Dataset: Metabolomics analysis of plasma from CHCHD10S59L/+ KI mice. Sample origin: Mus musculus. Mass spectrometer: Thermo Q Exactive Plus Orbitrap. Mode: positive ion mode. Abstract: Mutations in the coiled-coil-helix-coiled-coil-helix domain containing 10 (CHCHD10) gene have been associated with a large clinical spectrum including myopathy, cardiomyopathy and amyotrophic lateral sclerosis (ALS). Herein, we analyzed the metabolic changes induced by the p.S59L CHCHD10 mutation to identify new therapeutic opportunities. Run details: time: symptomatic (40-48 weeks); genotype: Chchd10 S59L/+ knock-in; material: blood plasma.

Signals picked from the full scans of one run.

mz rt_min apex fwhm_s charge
599.360 1.18 4.3e5 3 -
259.170 1.18 4.3e5 4 -
187.149 1.18 4.2e5 6 -
340.358 1.19 2.7e6 2 -
353.223 1.19 2.7e6 2 1
254.212 1.19 2.4e6 3 -
317.212 1.19 2.2e6 9 -
116.053 1.19 2.1e6 3 -
518.312 1.19 1.9e6 4 1
354.374 1.19 1.8e6 2 1
256.228 1.19 1.6e6 2 -
408.385 1.19 1.5e6 4 -
207.139 1.19 1.3e6 4 -
309.207 1.19 1.3e6 5 -
341.362 1.19 1.1e6 2 -
256.155 1.19 1.1e6 2 -
251.201 1.19 8.8e5 3 -
206.154 1.19 7.6e5 3 -
341.212 1.19 6.4e5 3 -
420.385 1.19 5.9e5 2 -
354.265 1.19 4.8e5 2 -
301.181 1.19 4.7e5 4 -
392.390 1.19 4.2e5 2 -
278.176 1.19 4.1e5 1 -
236.201 1.19 6.2e5 2 -
398.364 1.19 5.1e5 1 -
72.045 1.19 4.2e5 1 -
214.181 1.20 2.7e6 3 -
110.105 1.20 2.4e6 1 -
242.176 1.20 1.8e6 3 -
321.316 1.20 1.7e6 2 -
298.312 1.20 1.7e6 2 -
245.175 1.20 1.6e6 3 -
227.165 1.20 1.5e6 2 -
326.342 1.20 1.2e6 2 -
246.106 1.20 8.8e5 2 -
206.118 1.20 7.5e5 6 -
269.212 1.20 7.1e5 3 -
88.022 1.20 6.3e5 2 -
391.213 1.20 4.6e5 3 -
421.319 1.20 2.4e6 3 1
424.380 1.20 1.6e6 4 -
224.165 1.20 1.6e6 3 -
272.223 1.20 1.5e6 2 -
399.252 1.20 1.2e6 2 -
507.273 1.20 1.1e6 5 -
151.148 1.20 1.1e6 8 -
180.175 1.20 1.0e6 3 -
369.183 1.20 8.4e5 2 -
400.234 1.20 7.9e5 5 -
311.187 1.20 6.4e5 1 -
318.215 1.20 6.1e5 4 -
548.541 1.20 5.5e5 2 -
131.086 1.21 2.7e6 5 -
330.265 1.21 2.5e6 4 -
194.118 1.21 2.3e6 3 -
667.600 1.21 1.2e6 2 -
520.510 1.21 1.1e6 3 -
299.201 1.21 8.4e5 5 -
484.279 1.21 7.9e5 5 -
404.353 1.21 7.3e5 1 -
325.322 1.21 7.3e5 2 -
113.097 1.21 6.1e5 2 -
267.207 1.21 6.0e5 2 -
231.160 1.21 4.9e5 5 -
289.181 1.21 4.7e5 4 -
398.243 1.21 1.7e6 3 -
249.170 1.21 1.2e6 3 -
406.369 1.21 1.1e6 4 -
167.143 1.21 1.1e6 6 -
422.364 1.21 9.0e5 4 -
251.148 1.21 8.4e5 2 -
154.099 1.21 6.4e5 2 -
277.181 1.21 5.9e5 4 -
163.112 1.22 2.5e6 4 -
240.233 1.22 2.0e6 3 -
368.317 1.22 1.8e6 5 -
715.586 1.22 1.8e6 3 1
380.353 1.22 1.3e6 3 -
225.149 1.22 1.2e6 4 -
331.191 1.22 1.1e6 7 -
164.152 1.22 1.1e6 2 -
369.218 1.22 9.1e5 2 -
85.029 1.22 8.4e5 5 -
368.353 1.22 8.1e5 2 -
516.297 1.22 7.1e5 3 -
92.058 1.22 6.8e5 5 -
212.201 1.22 2.6e6 4 -
100.076 1.22 2.3e6 3 -
145.101 1.22 2.2e6 3 -
95.050 1.22 2.0e6 3 -
99.081 1.22 1.5e6 2 -
177.128 1.22 1.4e6 11 -
192.147 1.22 1.1e6 3 -
366.228 1.22 1.1e6 2 -
335.295 1.22 1.1e6 3 -
325.202 1.22 7.6e5 2 -
213.149 1.22 6.2e5 4 -
85.066 1.22 2.9e6 3 -
69.071 1.22 2.8e6 5 -
181.123 1.22 2.2e6 4 -
72.045 1.22 2.1e6 2 -
138.100 1.22 1.8e6 3 -
186.113 1.22 1.6e6 4 -
140.107 1.22 1.2e6 3 -
357.207 1.22 1.1e6 5 -
134.097 1.22 1.1e6 2 -
150.092 1.22 8.4e5 3 -
69.034 1.22 7.7e5 5 -
113.060 1.22 7.4e5 5 -
431.317 1.22 6.3e5 3 -
211.157 1.23 2.9e6 3 -
353.270 1.23 2.4e6 3 -
83.050 1.23 2.1e6 3 -
180.139 1.23 1.9e6 2 -
110.097 1.23 1.5e6 3 -
86.061 1.23 1.4e6 5 -
367.213 1.23 1.1e6 4 -
382.333 1.23 1.0e6 1 -
687.554 1.23 9.6e5 2 -
255.160 1.23 7.8e5 3 -
77.039 1.23 6.5e5 3 -
355.191 1.23 5.6e5 3 -
70.695 1.23 4.4e5 2 -
326.306 1.23 2.9e6 2 -
184.170 1.23 2.7e6 5 -
657.507 1.23 2.6e6 2 1
270.280 1.23 2.2e6 3 -
432.193 1.23 2.0e6 3 -
71.050 1.23 2.0e6 3 -
168.102 1.23 1.9e6 3 -
211.145 1.23 1.9e6 3 -
285.291 1.23 1.7e6 3 -
502.289 1.23 1.4e6 1 -
361.307 1.23 1.2e6 3 -
199.153 1.23 1.2e6 3 -
328.286 1.23 1.0e6 5 -
194.130 1.23 8.2e5 3 -
199.133 1.23 7.7e5 4 -
99.045 1.23 5.5e5 7 -
297.290 1.24 2.8e6 3 -
366.302 1.24 2.5e6 3 -
128.107 1.24 2.5e6 4 -
468.391 1.24 2.3e6 2 -
370.333 1.24 2.3e6 3 -
716.452 1.24 2.2e6 2 1
80.050 1.24 2.0e6 4 -
72.045 1.24 2.0e6 1 -
59.037 1.24 1.7e6 2 -
432.239 1.24 1.6e6 2 -
159.117 1.24 1.6e6 3 -
349.202 1.24 1.5e6 12 -
65.039 1.24 1.5e6 3 -
132.081 1.24 1.4e6 4 -
103.055 1.24 1.2e6 7 -
106.066 1.24 1.1e6 3 -
121.065 1.24 9.0e5 10 -
136.121 1.24 8.9e5 4 -
331.131 1.24 8.1e5 2 -
207.106 1.24 6.0e5 5 -
438.359 1.24 5.2e5 3 -
373.202 1.24 1.5e6 4 -
585.522 1.24 1.5e6 3 -
100.113 1.24 1.3e6 3 -
165.164 1.24 1.2e6 3 -
144.139 1.24 1.2e6 3 -
126.092 1.24 1.1e6 3 -
154.099 1.24 9.6e5 3 -
368.244 1.24 9.2e5 2 -
166.131 1.24 9.1e5 3 -
71.085 1.24 8.4e5 5 -
150.136 1.24 7.5e5 2 -
69.069 1.24 7.4e5 6 -
351.254 1.25 2.9e6 4 1
511.521 1.25 1.6e6 2 -
71.086 1.25 1.3e6 3 -
194.118 1.25 1.1e6 4 -
144.102 1.25 9.3e5 4 -
269.129 1.25 8.1e5 4 -
159.121 1.25 7.5e5 3 -
333.301 1.25 2.7e6 3 -
253.253 1.25 1.9e6 2 -
310.275 1.25 1.8e6 3 -
350.306 1.25 1.6e6 4 -
308.296 1.25 1.4e6 3 -
120.089 1.25 1.3e6 4 -
72.285 1.25 8.5e5 2 -
342.265 1.25 8.0e5 4 -
368.253 1.25 6.4e5 1 -
459.279 1.25 6.4e5 3 -
320.257 1.26 2.1e6 2 -
350.328 1.26 1.7e6 3 -
151.076 1.26 1.5e6 4 -
414.323 1.26 1.5e6 3 -
609.522 1.26 1.1e6 5 -
237.149 1.26 8.8e5 7 -
322.275 1.26 8.7e5 5 -
243.211 1.26 2.6e6 3 -
369.265 1.26 1.6e6 4 -
606.359 1.26 1.5e6 2 -
300.254 1.26 1.2e6 2 -
158.154 1.26 1.0e6 5 -
437.413 1.26 1.0e6 3 -
249.222 1.26 9.4e5 6 -
225.197 1.26 8.7e5 2 -
326.270 1.26 7.7e5 3 -
371.187 1.26 6.2e5 6 -
355.191 1.26 6.0e5 2 -
113.097 1.26 5.4e5 4 -
139.112 1.26 2.5e6 6 -
353.105 1.26 1.6e6 2 -
266.249 1.26 1.5e6 4 -
179.180 1.26 1.4e6 2 -
319.285 1.26 1.3e6 3 -
512.417 1.26 1.1e6 1 -
408.240 1.26 1.0e6 4 -
338.270 1.26 9.9e5 4 -
375.156 1.26 9.4e5 2 -
404.302 1.26 8.2e5 2 -
424.235 1.26 7.4e5 4 -
189.164 1.26 7.2e5 2 -
174.077 1.26 7.0e5 7 -
558.374 1.26 5.7e5 1 -
391.344 1.26 5.3e5 2 -
235.091 1.27 1.5e6 3 -
312.245 1.27 1.4e6 3 -
249.106 1.27 1.3e6 4 -
207.058 1.27 1.2e6 3 -
300.291 1.27 1.2e6 4 -
332.221 1.27 1.1e6 3 -
336.312 1.27 1.1e6 2 -
378.162 1.27 9.8e5 2 -
247.207 1.27 9.4e5 2 -
311.223 1.27 9.2e5 3 -
408.369 1.27 9.2e5 3 -
607.506 1.27 7.7e5 3 -
340.286 1.27 7.6e5 3 -
343.333 1.27 2.2e6 4 1
308.280 1.27 1.6e6 3 -
348.151 1.27 9.4e5 2 -
591.511 1.27 7.3e5 2 -
408.172 1.27 6.6e5 2 -
146.060 1.28 1.6e6 3 -
265.217 1.28 1.3e6 3 -
235.206 1.28 1.0e6 3 -
217.196 1.28 6.3e5 3 -
307.191 1.28 5.7e5 5 -
266.095 1.28 5.0e5 1 -
363.312 1.28 1.9e6 2 -
256.228 1.28 1.5e6 3 -
253.217 1.28 1.4e6 3 -
298.238 1.28 1.4e6 3 -
252.079 1.28 1.3e6 3 -
191.180 1.28 1.1e6 3 -
291.157 1.28 8.8e5 2 -
400.234 1.28 6.7e5 1 -
258.244 1.28 6.5e5 2 -
157.123 1.28 5.3e5 5 -
380.338 1.29 2.8e6 2 -
291.217 1.29 2.5e6 2 -
268.228 1.29 2.5e6 3 1
280.228 1.29 1.9e6 3 -
322.159 1.29 1.4e6 3 -
354.302 1.29 1.3e6 2 -
271.228 1.29 1.1e6 2 -
219.175 1.29 7.5e5 5 -
392.178 1.29 6.6e5 2 -
172.170 1.29 6.0e5 3 -
349.260 1.29 5.4e5 2 -
251.201 1.29 5.3e5 3 -
319.228 1.29 4.9e5 2 -
125.016 1.29 4.7e5 3 -
209.073 1.29 4.4e5 2 -
375.218 1.29 4.0e5 2 -
268.264 1.29 2.5e6 3 1
272.259 1.29 1.7e6 4 -
362.167 1.29 9.0e5 3 -
508.328 1.29 6.7e5 2 -
267.160 1.29 6.6e5 5 -
440.230 1.29 6.3e5 5 -
483.381 1.30 2.7e6 3 1
355.296 1.30 2.2e6 4 1
237.186 1.30 2.2e6 3 -
251.103 1.30 2.0e6 3 -
268.191 1.30 1.9e6 2 -
325.250 1.30 1.8e6 3 -
177.164 1.30 1.4e6 3 -
258.207 1.30 1.3e6 2 -
236.202 1.30 9.7e5 2 -
144.983 1.30 9.7e5 2 -
307.239 1.30 9.6e5 3 -
366.286 1.30 9.3e5 2 -
224.202 1.30 9.1e5 7 -
253.144 1.30 9.1e5 5 -
146.981 1.30 8.3e5 2 -
324.135 1.30 8.0e5 4 -
329.187 1.30 7.2e5 2 -
290.161 1.30 6.7e5 3 -
274.217 1.30 6.6e5 6 -
223.989 1.30 6.0e5 4 -
324.254 1.30 5.5e5 5 -
212.173 1.30 5.5e5 2 -
225.186 1.30 5.3e5 3 -
120.081 1.30 4.9e5 5 -
484.328 1.30 4.5e5 2 -
192.069 1.30 4.5e5 3 -
251.140 1.30 1.6e6 2 -
284.223 1.30 1.6e6 4 -
274.181 1.30 1.5e6 3 -
433.380 1.30 1.3e6 3 -
272.223 1.30 8.4e5 3 -
224.092 1.30 8.4e5 4 -
308.243 1.30 7.6e5 2 -
205.159 1.30 7.0e5 3 -
222.186 1.30 7.0e5 2 -
283.203 1.30 5.3e5 1 -
252.233 1.30 5.3e5 3 -
256.119 1.30 4.8e5 2 -
249.149 1.30 4.1e5 2 -
217.155 1.31 8.7e5 2 -
354.265 1.31 7.2e5 4 -
213.149 1.31 6.8e5 2 -
207.123 1.31 6.0e5 3 -
251.165 1.31 5.2e5 4 -
225.113 1.31 4.7e5 4 -
639.496 1.31 4.7e5 3 -
195.123 1.31 4.2e5 2 -
223.170 1.31 2.5e6 3 1
259.206 1.31 1.5e6 3 1
237.124 1.31 1.2e6 3 -
498.290 1.31 9.7e5 3 -
511.412 1.31 9.3e5 2 -
302.176 1.31 8.0e5 2 -
340.250 1.31 7.6e5 3 -
387.182 1.31 7.4e5 6 -
690.554 1.31 7.1e5 2 -
623.501 1.31 7.1e5 3 -
405.192 1.31 6.3e5 5 -
403.177 1.31 4.7e5 5 -
219.139 1.31 4.5e5 5 -
357.312 1.31 2.9e6 3 1
328.249 1.31 2.9e6 4 1
425.412 1.31 2.0e6 2 1
452.396 1.31 1.6e6 3 -
251.086 1.31 1.5e6 3 -
344.244 1.31 1.3e6 5 -
347.223 1.31 1.2e6 2 -
197.154 1.31 1.1e6 3 -
266.212 1.31 1.1e6 4 -
391.179 1.31 1.1e6 3 -
424.307 1.31 7.7e5 2 -
336.253 1.31 6.9e5 4 -
313.192 1.31 6.1e5 2 -
373.307 1.31 5.9e5 5 -
322.239 1.31 5.6e5 4 -
471.381 1.31 5.5e5 1 -
286.202 1.31 5.1e5 2 -
267.196 1.31 5.1e5 1 -
423.396 1.31 4.8e5 2 -
187.149 1.31 4.7e5 3 -
265.144 1.31 3.9e5 3 -
203.140 1.32 2.7e6 2 -
179.144 1.32 1.7e6 6 -
242.176 1.32 1.7e6 4 -
196.170 1.32 1.7e6 7 -
285.124 1.32 1.5e6 3 1
334.236 1.32 1.4e6 3 -
390.222 1.32 1.3e6 2 -
210.186 1.32 1.2e6 9 -
421.354 1.32 1.0e6 2 -
480.279 1.32 8.8e5 3 -
221.154 1.32 6.7e5 6 -
381.349 1.32 6.6e5 2 -
421.380 1.32 6.0e5 2 -
101.060 1.32 4.1e5 4 -
330.228 1.32 3.9e5 2 -
290.176 1.32 1.1e6 2 -
278.095 1.32 1.0e6 2 -
227.140 1.32 9.8e5 2 -
238.181 1.32 8.7e5 3 -
342.229 1.32 8.3e5 5 -
252.160 1.32 6.5e5 6 -
260.165 1.32 6.1e5 2 -
264.160 1.32 5.6e5 4 -
186.113 1.32 5.1e5 3 -
281.187 1.32 4.0e5 3 -
208.170 1.33 1.8e6 2 -
209.154 1.33 1.4e6 2 -
540.236 1.33 1.1e6 3 -
353.244 1.33 9.1e5 3 -
177.047 1.33 8.8e5 2 -
298.166 1.33 5.8e5 5 -
306.171 1.33 5.4e5 2 -
235.134 1.33 5.2e5 3 -
206.082 1.33 4.7e5 2 -
391.285 1.33 4.6e5 4 -
194.154 1.33 4.1e5 2 -
358.223 1.33 4.0e5 2 -
324.218 1.33 1.9e6 5 -
306.207 1.33 1.8e6 7 1
